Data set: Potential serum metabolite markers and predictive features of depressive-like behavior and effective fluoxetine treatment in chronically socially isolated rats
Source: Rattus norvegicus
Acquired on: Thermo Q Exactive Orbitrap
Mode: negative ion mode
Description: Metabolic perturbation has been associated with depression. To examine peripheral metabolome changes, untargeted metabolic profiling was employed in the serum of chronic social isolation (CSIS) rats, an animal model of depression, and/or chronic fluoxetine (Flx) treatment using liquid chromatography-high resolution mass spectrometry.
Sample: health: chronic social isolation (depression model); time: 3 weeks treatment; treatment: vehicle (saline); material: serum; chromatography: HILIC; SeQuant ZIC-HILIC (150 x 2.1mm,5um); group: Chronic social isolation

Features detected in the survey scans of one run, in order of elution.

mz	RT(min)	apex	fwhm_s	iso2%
330.1135	9.66	9.4e4	19	-
151.0412	9.66	6.0e4	23	-
172.8308	9.66	5.9e4	20	-
108.9033	9.66	5.6e4	16	-
313.0975	9.72	3.5e5	10	-
160.8503	9.72	1.1e5	20	-
159.8462	9.72	1.0e5	29	-
162.8331	9.72	9.4e4	16	-
84.9517	9.72	8.9e4	23	-
173.9981	9.72	8.1e4	16	-
170.8341	9.72	8.1e4	16	-
553.0197	9.72	7.3e4	13	-
135.8959	9.72	7.2e4	13	-
177.9138	9.72	4.4e4	20	-
303.9794	9.77	4.8e5	16	-
462.9891	9.77	4.6e5	16	-
328.4844	9.77	4.3e5	13	-
250.9764	9.77	4.1e5	13	-
356.9829	9.77	3.7e5	13	-
354.9859	9.77	3.7e5	13	-
82.9723	9.77	3.7e5	29	-
330.4813	9.77	3.7e5	13	-
246.9824	9.77	3.5e5	16	-
355.9843	9.77	3.3e5	13	-
106.9240	9.77	3.2e5	13	-
74.9404	9.77	3.0e5	16	-
199.9711	9.77	2.9e5	13	-
460.9919	9.77	2.7e5	16	-
108.9211	9.77	2.7e5	13	-
299.9857	9.77	2.7e5	13	-
515.9924	9.77	2.4e5	16	-
409.9854	9.77	2.3e5	16	-
305.9766	9.77	2.0e5	16	-
517.9896	9.77	1.7e5	26	-
197.0227	9.77	1.7e5	19	-
407.9890	9.77	1.6e5	16	-
418.5158	9.77	1.6e5	13	-
623.9957	9.77	1.6e5	13	-
91.9674	9.77	1.5e5	13	-
489.4910	9.77	1.4e5	13	-
127.9447	9.77	1.3e5	19	-
513.9952	9.77	1.2e5	16	-
252.9737	9.77	1.1e5	13	-
408.9866	9.77	1.1e5	13	-
110.9182	9.77	9.8e4	13	-
464.9861	9.83	3.9e5	16	-
411.9827	9.83	1.3e5	16	-
466.9829	9.83	1.2e5	16	-
519.9860	9.83	1.0e5	29	-
125.0024	9.83	7.1e4	16	-
245.1142	9.88	3.5e5	19	-
411.1231	9.88	2.0e5	13	-
134.8663	9.94	4.3e5	16	-
275.0539	9.94	3.3e5	13	-
339.8975	9.94	2.7e5	10	-
136.8643	9.94	1.6e5	16	-
202.1090	9.94	1.1e5	23	-
288.1565	9.94	3.6e4	13	-
190.9292	9.99	2.6e5	36	-
175.0256	9.99	2.4e5	16	-
568.3614	9.99	1.3e5	16	-
114.9501	9.99	6.1e4	26	-
293.1141	10.04	3.8e5	13	-
248.0538	10.04	3.6e5	10	-
129.0682	10.04	1.7e5	16	-
243.0553	10.04	9.4e4	26	-
243.1349	10.04	8.1e4	22	-
73.0296	10.09	3.6e5	16	-
115.0414	10.09	3.1e5	19	-
367.1048	10.09	2.5e5	22	-
107.0361	10.09	2.3e5	13	-
117.0571	10.09	2.2e5	32	-
60.0170	10.09	1.3e5	16	-
71.0115	10.09	1.3e5	16	-
309.1301	10.09	1.2e5	13	-
646.5230	10.09	8.7e4	16	-
144.0313	10.09	8.6e4	42	-
308.9963	10.09	8.0e4	19	-
159.0306	10.09	7.8e4	19	-
221.0306	10.09	7.6e4	26	-
82.0302	10.09	7.4e4	16	-
319.9836	10.09	6.5e4	22	-
120.9024	10.09	6.0e4	49	-
83.0143	10.15	4.2e5	16	-
223.0462	10.15	3.1e5	49	-
99.0097	10.15	2.7e5	23	-
225.0440	10.15	2.4e5	16	-
225.1526	10.15	2.3e5	16	-
267.0718	10.15	2.1e5	16	-
97.0303	10.15	1.9e5	16	-
342.0825	10.15	1.8e5	13	-
131.0725	10.15	1.8e5	242	-
300.0757	10.15	1.8e5	16	-
138.0572	10.15	1.7e5	16	-
89.0478	10.15	1.7e5	26	-
122.0260	10.15	1.6e5	19	-
99.0461	10.15	1.5e5	16	-
225.0833	10.15	1.4e5	16	-
72.9932	10.15	1.3e5	29	-
306.9989	10.15	1.2e5	23	-
129.0206	10.15	1.1e5	65	-
163.0259	10.15	1.1e5	39	-
118.0523	10.15	8.0e4	29	-
131.0474	10.15	6.7e4	32	-
92.9756	10.15	6.4e4	23	-
198.0235	10.15	5.9e4	45	-
309.1196	10.15	5.0e4	16	-
127.0526	10.15	4.8e4	16	-
365.1351	10.15	4.6e4	16	-
111.0101	10.15	4.0e4	29	-
102.0207	10.15	3.5e4	26	-
239.0773	10.20	4.1e5	19	-
177.0413	10.20	4.1e5	46	-
285.0824	10.20	1.8e5	19	-
293.0487	10.20	1.5e5	22	-
342.9571	10.20	8.0e4	23	-
133.0518	10.20	5.8e4	26	-
160.8978	10.20	5.5e4	39	-
162.8948	10.20	5.1e4	45	-
253.0565	10.20	5.0e4	36	-
132.0315	10.20	4.0e4	26	-
147.0310	10.25	4.7e5	32	-
117.0206	10.25	3.9e5	36	-
315.0932	10.25	3.7e5	26	-
277.0507	10.25	3.2e5	13	-
259.9861	10.25	2.7e5	13	-
86.0001	10.25	2.6e5	42	-
302.0726	10.25	2.5e5	10	-
329.1089	10.25	1.1e5	23	-
115.0050	10.25	7.0e4	36	-
259.0128	10.25	5.0e4	13	-
130.9311	10.25	4.5e4	39	-
159.0672	10.25	3.8e4	42	-
219.0150	10.25	3.8e4	39	-
102.9579	10.31	1.7e5	20	-
120.0137	10.31	1.2e5	36	-
124.0086	10.31	8.5e4	26	-
186.9347	10.31	5.9e4	20	-
126.8823	10.31	5.5e4	10	-
390.8702	10.31	5.0e4	39	-
203.9372	10.31	4.3e4	20	-
103.0047	10.31	3.9e4	29	-
104.0445	10.31	3.8e4	69	-
588.3301	10.31	3.6e4	20	-
205.0359	10.31	2.9e4	46	-
271.0671	10.31	2.4e4	20	-
362.8749	10.31	2.4e4	16	-
173.0828	10.31	2.4e4	23	-
100.0049	10.31	2.2e4	23	-
168.9819	10.31	2.1e4	16	-
124.0207	10.31	2.0e4	16	-
180.9738	10.31	1.9e4	20	-
197.0229	10.31	1.6e4	20	-
565.3340	10.31	1.3e4	16	-
89.0223	10.36	4.0e5	52	-
187.9425	10.36	2.9e5	29	-
187.8616	10.36	2.6e5	13	-
189.8588	10.36	2.0e5	13	-
155.8752	10.36	1.6e5	16	-
158.8477	10.36	1.2e5	20	-
141.8690	10.36	9.2e4	16	-
157.8729	10.36	7.8e4	16	-
140.9872	10.36	7.3e4	42	-
166.8340	10.36	6.5e4	13	-
89.0341	10.36	6.3e4	16	-
94.9258	10.36	6.2e4	13	-
119.9482	10.36	4.4e4	20	-
221.9030	10.36	3.7e4	13	-
146.9842	10.36	3.0e4	16	-
142.9452	10.36	2.9e4	20	-
189.9323	10.36	2.8e4	20	-
163.9092	10.36	2.7e4	10	-
146.9243	10.36	1.8e4	23	-
88.0411	10.36	1.7e4	16	-
174.0416	10.36	1.6e4	20	-
69.0094	10.36	1.5e4	20	-
136.0414	10.36	1.4e4	20	-
84.9911	10.36	1.2e4	20	-
157.0515	10.36	1.2e4	16	-
134.8663	10.42	3.8e5	20	-
118.9054	10.42	1.6e5	29	-
116.9084	10.42	1.4e5	42	-
66.0097	10.42	1.1e5	30	-
73.9707	10.42	1.0e5	62	-
130.0521	10.42	8.2e4	16	-
170.8341	10.42	5.7e4	16	-
248.9216	10.42	4.5e4	16	-
168.8371	10.42	4.1e4	13	-
93.0101	10.42	3.9e4	69	-
138.8612	10.42	2.8e4	16	-
174.9569	10.42	2.4e4	23	-
187.0982	10.42	2.2e4	23	-
143.0723	10.42	2.0e4	23	-
115.0162	10.42	1.6e4	23	-
121.9453	10.42	1.0e4	16	-
98.9500	10.47	4.0e5	16	-
132.0678	10.47	2.6e5	13	-
128.9608	10.47	2.2e5	16	-
232.9313	10.47	1.9e5	26	-
100.9470	10.47	1.4e5	16	-
